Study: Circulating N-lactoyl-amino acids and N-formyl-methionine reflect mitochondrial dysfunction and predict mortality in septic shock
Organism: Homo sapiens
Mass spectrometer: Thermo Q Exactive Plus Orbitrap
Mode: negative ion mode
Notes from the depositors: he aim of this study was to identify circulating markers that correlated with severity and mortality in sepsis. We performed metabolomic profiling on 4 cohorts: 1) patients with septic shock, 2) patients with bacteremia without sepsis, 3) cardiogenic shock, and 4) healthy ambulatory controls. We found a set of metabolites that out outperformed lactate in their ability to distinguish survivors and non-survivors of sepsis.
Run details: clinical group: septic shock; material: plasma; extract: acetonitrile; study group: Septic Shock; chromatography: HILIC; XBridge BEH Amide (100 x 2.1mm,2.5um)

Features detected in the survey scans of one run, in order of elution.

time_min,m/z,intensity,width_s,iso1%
1.45,161.097,1.1e6,6,-
1.45,249.094,1.0e6,5,-
1.45,450.129,9.6e5,5,-
1.45,293.212,9.3e5,5,-
1.45,573.453,8.4e5,3,-
1.45,253.064,8.0e5,3,-
1.45,73.030,7.9e5,45,-
1.45,207.066,7.7e5,7,-
1.45,476.248,6.5e5,3,-
1.45,392.635,5.2e5,3,-
1.45,542.231,4.5e5,3,-
1.45,269.212,4.2e5,6,-
1.45,248.973,3.4e5,5,-
1.45,577.484,3.1e5,5,-
1.45,419.208,3.0e5,5,-
1.45,248.098,2.9e5,5,-
1.45,329.176,2.8e5,6,-
1.45,576.472,2.7e5,5,-
1.45,312.823,2.3e5,8,-
1.47,336.137,1.1e6,6,-
1.47,181.992,1.0e6,7,-
1.47,194.015,8.5e5,6,-
1.47,195.094,7.8e5,6,-
1.47,99.042,7.3e5,6,-
1.47,87.045,4.7e5,9,-
1.47,195.066,4.4e5,6,-
1.47,221.110,3.3e5,5,-
1.47,226.068,2.8e5,8,-
1.47,222.090,2.5e5,5,-
1.47,594.483,1.7e5,8,-
1.49,234.096,8.5e5,7,-
1.49,142.051,8.3e5,6,-
1.49,121.066,7.3e5,6,-
1.49,852.613,7.0e5,6,51
1.49,479.195,6.7e5,5,-
1.49,508.282,6.5e5,3,-
1.49,892.608,2.8e5,6,-
1.49,191.108,2.3e5,13,-
1.49,850.597,1.6e5,5,-
1.51,183.139,1.1e6,7,-
1.51,630.320,9.8e5,5,34
1.51,494.231,8.4e5,5,-
1.51,213.034,7.7e5,6,-
1.51,221.082,6.8e5,12,-
1.51,236.106,6.0e5,5,-
1.51,823.561,5.5e5,5,-
1.51,162.020,5.3e5,6,-
1.51,241.181,4.8e5,6,-
1.51,278.086,4.6e5,13,-
1.51,331.191,4.3e5,6,-
1.51,774.544,4.1e5,5,-
1.51,404.208,3.0e5,5,-
1.51,826.598,2.9e5,6,75
1.51,851.595,2.5e5,8,-
1.51,219.139,2.4e5,7,-
1.51,445.333,2.3e5,8,-
1.51,772.529,2.3e5,6,-
1.51,93.400,1.8e5,5,-
1.51,366.111,1.7e5,9,-
1.51,291.197,1.5e5,5,-
1.51,220.147,1.4e5,5,-
1.51,272.231,1.4e5,8,-
1.51,93.035,1.4e5,9,-
1.53,748.529,7.0e5,6,40
1.53,746.513,5.1e5,6,-
1.53,231.075,5.0e5,6,-
1.53,239.165,4.0e5,7,-
1.53,219.114,3.4e5,5,-
1.53,216.062,3.3e5,8,-
1.53,163.076,3.3e5,14,-
1.53,173.072,3.0e5,8,-
1.53,825.579,2.6e5,8,-
1.53,127.028,2.2e5,5,-
1.53,776.559,1.7e5,5,-
1.53,368.281,1.4e5,5,-
1.55,799.561,7.0e5,8,51
1.55,155.071,6.8e5,9,-
1.55,766.539,6.1e5,7,43
1.55,762.508,6.1e5,5,-
1.55,400.116,5.6e5,6,-
1.55,591.391,5.3e5,5,-
1.55,162.056,5.3e5,5,-
1.55,764.523,4.4e5,5,-
1.55,435.203,4.4e5,5,-
1.55,738.508,4.4e5,7,48
1.55,303.146,4.4e5,5,-
1.55,814.560,3.7e5,7,-
1.55,605.406,2.9e5,5,-
1.55,150.056,2.4e5,7,-
1.55,147.118,1.5e5,5,-
1.57,330.032,8.6e5,5,-
1.57,227.997,8.1e5,6,-
1.57,222.105,7.1e5,14,-
1.57,284.223,6.6e5,6,-
1.57,412.153,6.5e5,6,-
1.57,73.515,6.2e5,6,-
1.57,801.576,3.7e5,9,32
1.57,790.562,3.6e5,6,-
1.57,180.103,3.2e5,5,-
1.57,429.301,3.1e5,6,-
1.57,742.539,2.9e5,7,-
1.57,489.193,2.8e5,5,-
1.57,225.124,2.2e5,7,-
1.57,195.033,2.1e5,6,-
1.57,171.012,1.9e5,5,-
1.57,376.059,1.6e5,8,-
1.57,135.056,1.6e5,19,-
1.57,139.007,1.1e5,6,-
1.59,442.191,7.1e5,3,-
1.59,212.050,6.2e5,5,-
1.59,416.148,4.7e5,5,-
1.59,215.165,3.7e5,6,-
1.59,387.185,3.3e5,7,-
1.59,199.098,3.2e5,6,-
1.59,452.059,2.7e5,6,-
1.59,269.628,2.5e5,5,-
1.59,232.561,2.3e5,12,-
1.59,121.102,2.3e5,6,-
1.59,431.316,1.7e5,14,-
1.59,340.095,1.6e5,6,-
1.61,453.177,1.1e6,5,-
1.61,213.150,1.1e6,5,-
1.61,370.178,1.1e6,5,-
1.61,350.099,1.1e6,3,-
1.61,205.135,1.0e6,5,-
1.61,353.127,1.0e6,15,-
1.61,420.086,9.5e5,3,-
1.61,308.096,9.2e5,5,35
1.61,81.022,8.5e5,5,-
1.61,507.273,8.2e5,3,-
1.61,109.041,7.9e5,7,-
1.61,354.139,7.5e5,5,-
1.61,426.123,7.1e5,5,-
1.61,885.550,6.9e5,3,40
1.61,311.223,6.7e5,5,-
1.61,211.134,6.7e5,8,-
1.61,169.049,6.6e5,5,-
1.61,84.951,6.5e5,7,-
1.61,195.066,6.4e5,5,-
1.61,98.025,6.2e5,8,-
1.61,253.145,6.2e5,3,-
1.61,431.211,5.6e5,3,-
1.61,185.044,5.6e5,5,-
1.61,313.239,5.3e5,6,-
1.61,150.031,4.9e5,6,-
1.61,139.051,4.8e5,5,-
1.61,169.039,4.8e5,5,-
1.61,303.054,4.6e5,5,-
1.61,374.193,4.4e5,3,-
1.61,124.015,4.4e5,5,-
1.61,84.009,4.3e5,7,-
1.61,548.182,4.1e5,5,-
1.61,162.023,3.7e5,7,-
1.61,281.619,3.6e5,3,-
1.61,265.089,3.4e5,12,-
1.61,349.152,3.3e5,5,-
1.61,128.035,3.3e5,8,-
1.61,223.061,3.3e5,5,-
1.61,97.041,3.0e5,112,-
1.61,194.046,2.9e5,5,-
1.61,108.033,2.9e5,6,-
1.61,637.396,2.9e5,5,-
1.61,81.010,2.8e5,7,-
1.61,131.046,2.8e5,6,-
1.61,315.254,2.7e5,6,-
1.61,280.101,2.4e5,7,-
1.61,122.036,2.4e5,5,-
1.61,75.009,2.3e5,37,-
1.61,270.014,2.3e5,5,-
1.61,289.131,2.3e5,5,-
1.61,137.036,2.3e5,5,-
1.61,233.067,2.2e5,5,-
1.61,537.416,2.1e5,5,-
1.61,310.157,2.0e5,5,-
1.61,442.292,2.0e5,5,-
1.61,140.010,2.0e5,5,-
1.61,414.169,1.8e5,9,-
1.61,139.028,1.5e5,6,-
1.61,577.374,1.2e5,6,-
1.61,250.091,1.1e5,5,-
1.61,264.092,1.1e5,9,-
1.61,225.077,1.0e5,12,-
1.63,398.137,1.1e6,17,-
1.63,202.051,1.0e6,5,-
1.63,177.092,6.8e5,6,-
1.63,181.087,6.7e5,7,-
1.63,101.025,5.6e5,7,-
1.63,761.581,4.9e5,6,-
1.63,759.566,4.6e5,6,-
1.63,426.266,2.8e5,5,-
1.63,149.024,2.8e5,3,-
1.63,230.055,2.4e5,6,-
1.63,86.025,2.2e5,50,-
1.63,314.097,2.1e5,6,-
1.63,103.004,1.8e5,12,-
1.63,173.118,1.8e5,5,-
1.63,345.207,1.7e5,3,-
1.63,123.902,9.8e4,19,-
1.65,263.129,4.5e5,5,-
1.65,466.199,4.3e5,5,-
1.65,165.056,2.9e5,7,-
1.65,424.119,2.8e5,5,-
1.65,445.190,1.8e5,8,-
1.65,372.122,1.7e5,10,-
1.65,125.036,1.3e5,9,-
1.67,334.049,8.2e5,6,17
1.67,434.142,6.8e5,5,-
1.67,626.347,6.7e5,6,-
1.67,268.040,4.2e5,13,-
1.67,283.109,4.0e5,8,-
1.67,346.162,3.2e5,5,-
1.67,628.362,1.8e5,6,-
1.67,211.059,1.6e5,12,-
1.67,361.083,1.5e5,7,-
1.68,604.362,7.2e5,6,30
1.68,565.363,6.9e5,6,30
1.68,141.092,6.0e5,15,-
1.68,585.331,5.8e5,6,33
1.68,248.086,3.0e5,14,-
1.68,129.007,1.4e5,12,-
1.70,399.131,8.4e5,9,-
1.70,506.324,3.2e5,5,-
1.70,568.363,3.1e5,3,-
1.70,510.254,2.5e5,5,-
1.70,481.280,1.5e5,5,-
1.70,129.040,1.4e5,8,-
1.70,397.223,1.3e5,5,-
1.70,261.631,1.3e5,6,-
1.70,250.045,7.2e4,5,-
1.70,99.008,4.8e4,9,-
1.72,703.216,1.1e6,5,39
1.72,449.255,1.0e6,5,30
1.72,526.294,3.4e5,5,-
1.72,504.309,3.0e5,5,-
1.72,576.330,2.8e5,5,-
1.72,369.149,2.5e5,5,-
1.72,329.091,2.2e5,7,-
1.72,190.033,2.0e5,6,-
1.72,827.285,2.0e5,7,-
1.72,566.347,1.9e5,6,-
1.72,646.219,1.4e5,7,-
1.72,624.389,1.4e5,5,-
1.72,612.143,1.3e5,5,-
1.72,234.976,6.0e4,13,-
1.74,552.331,9.6e5,6,31
1.74,328.162,5.8e5,7,-
1.74,512.269,4.7e5,7,34
1.74,556.326,4.0e5,7,-
1.74,557.320,3.5e5,7,-
1.74,540.331,2.9e5,6,26
1.74,256.629,1.8e5,6,-
1.74,535.316,1.5e5,6,-
1.74,540.367,1.5e5,5,-
1.74,502.294,1.4e5,5,-
1.74,581.320,1.3e5,7,-
1.76,266.131,9.3e5,16,14
1.76,419.123,1.6e5,7,39
1.76,354.129,1.5e5,22,-
1.76,197.155,1.5e5,7,-
1.78,440.184,7.1e5,7,23
1.78,356.126,2.7e5,13,-
1.78,433.102,2.3e5,7,-
1.78,394.056,2.2e5,8,-
1.78,468.179,2.1e5,6,-
1.78,191.056,2.0e5,10,-
1.78,146.966,1.9e5,6,-
1.78,113.036,1.5e5,15,-
1.78,247.003,1.1e5,13,-
1.78,301.079,8.7e4,5,-
1.78,183.030,7.4e4,10,-
1.78,262.070,7.4e4,14,-
1.80,452.279,7.0e5,7,20
1.80,294.126,2.8e5,21,17
1.80,179.058,2.6e5,8,-
1.80,129.031,1.7e5,9,-
1.80,178.051,1.5e5,13,-
1.80,432.143,1.3e5,20,-
1.80,71.014,9.5e4,12,-
1.80,111.009,9.0e4,17,-
1.80,384.122,7.4e4,15,-
1.80,435.117,7.2e4,5,-
1.80,264.115,6.6e4,12,-
1.80,234.105,4.8e4,6,-
1.82,117.030,8.9e5,10,-
1.82,113.097,8.5e5,6,-
1.82,263.023,4.7e5,10,13
1.82,157.051,4.5e5,16,-
1.82,885.550,1.6e5,6,57
1.82,526.315,1.3e5,7,-
1.82,85.030,1.3e5,27,-
1.82,355.072,9.7e4,15,-
1.82,223.065,7.5e4,8,-
1.82,153.019,6.2e4,12,-
1.82,152.072,6.0e4,7,-
1.82,402.132,5.8e4,13,-
1.82,134.007,4.6e4,13,-
1.84,89.025,4.9e5,37,-
1.84,164.035,4.1e5,17,-
1.84,331.061,2.4e5,12,-
1.84,281.977,1.6e5,9,-
1.84,440.114,1.5e5,9,-
1.84,169.018,1.3e5,14,-
1.84,399.141,1.1e5,7,-
1.84,648.225,7.9e4,6,-
1.84,688.217,7.5e4,9,-
1.84,249.114,7.4e4,20,-
1.86,130.066,6.3e5,12,8
1.86,115.076,4.6e5,6,-
1.86,425.077,2.2e5,8,-
1.86,540.220,1.9e5,7,-
1.86,156.024,1.8e5,14,-
1.86,302.099,1.7e5,6,-
1.86,309.090,1.7e5,26,-
1.86,283.975,1.7e5,8,-
1.86,170.094,8.2e4,12,-
1.86,243.992,7.9e4,12,-
1.86,211.084,7.0e4,9,-
1.86,133.051,4.8e4,8,-
1.88,243.056,5.5e5,13,-
1.88,268.998,1.7e5,12,-
1.88,428.088,1.6e5,9,-
1.88,99.009,1.1e5,9,-
1.88,598.160,1.1e5,34,-
1.88,206.049,1.0e5,14,-
1.88,601.250,9.4e4,7,-
1.88,692.283,8.8e4,7,-
1.88,213.045,8.8e4,12,-
1.88,483.224,8.6e4,7,-
1.88,199.018,7.8e4,8,-
1.88,433.117,6.8e4,8,-
1.88,235.045,6.7e4,13,-
1.88,257.070,4.7e4,12,-
1.90,85.005,6.2e5,42,-
1.90,715.315,2.6e5,14,-
1.90,211.030,2.2e5,13,-
1.90,222.992,2.0e5,12,-
1.90,133.992,1.9e5,13,-
1.90,346.027,1.8e5,14,-
1.90,168.981,1.6e5,12,-
1.90,127.076,1.6e5,19,-
1.90,78.706,1.5e5,9,-
1.90,108.020,1.4e5,12,-
1.90,183.066,1.1e5,20,-
1.90,829.214,8.9e4,10,-
1.90,114.101,7.2e4,17,-
1.90,301.086,6.8e4,12,-
1.90,186.077,4.8e4,12,-
1.90,96.960,4.4e4,7,-
1.92,155.002,9.6e5,87,-
1.92,665.222,3.9e5,16,26
1.92,827.214,3.4e5,14,-
1.92,212.037,8.9e4,12,-
1.92,417.083,8.8e4,5,-
1.92,348.024,7.0e4,9,-
1.92,336.160,6.1e4,7,-
1.92,127.001,6.0e4,9,-
1.92,621.107,5.3e4,9,-
1.92,397.224,4.7e4,8,-
1.92,613.147,4.6e4,6,-
1.94,72.693,1.7e5,5,-
1.94,426.098,1.7e5,12,-
1.94,116.072,1.2e5,12,-
1.94,414.072,8.3e4,6,-
1.94,92.051,7.5e4,15,-
1.94,305.103,5.7e4,8,-
1.94,554.129,5.4e4,8,-
1.96,389.137,8.4e5,22,-
1.96,254.982,5.7e5,7,-
1.96,188.072,3.1e5,19,-
1.96,391.286,3.0e5,26,-
1.96,375.085,2.5e5,32,-
1.96,256.053,2.1e5,21,-
1.96,176.093,1.9e5,10,-
1.96,145.087,1.7e5,19,-
1.96,160.040,1.4e5,15,-
1.96,354.146,1.3e5,8,-
1.96,108.046,9.0e4,19,-
1.96,632.204,6.4e4,6,-
1.96,236.038,5.8e4,12,-
1.98,664.219,1.1e6,16,-
1.98,601.094,8.0e5,16,22
1.98,828.217,1.8e5,14,-
1.98,120.045,1.6e5,12,-
1.98,221.067,1.2e5,12,-
1.98,653.271,1.0e5,6,-
1.98,716.318,8.4e4,14,-
1.98,392.138,7.5e4,8,-
1.98,253.615,6.7e4,7,-
1.98,474.174,5.6e4,20,-
1.99,353.067,6.3e4,12,-
2.01,207.089,1.1e6,20,12
2.01,72.582,7.2e5,15,-
2.01,816.209,6.0e5,20,43
2.01,253.072,5.7e5,15,-
2.01,179.035,3.8e5,20,-
2.01,398.971,2.2e5,10,-
2.01,72.581,1.7e5,12,-
2.01,136.991,1.7e5,12,-
2.01,214.054,1.5e5,13,-
2.01,171.103,1.5e5,42,-
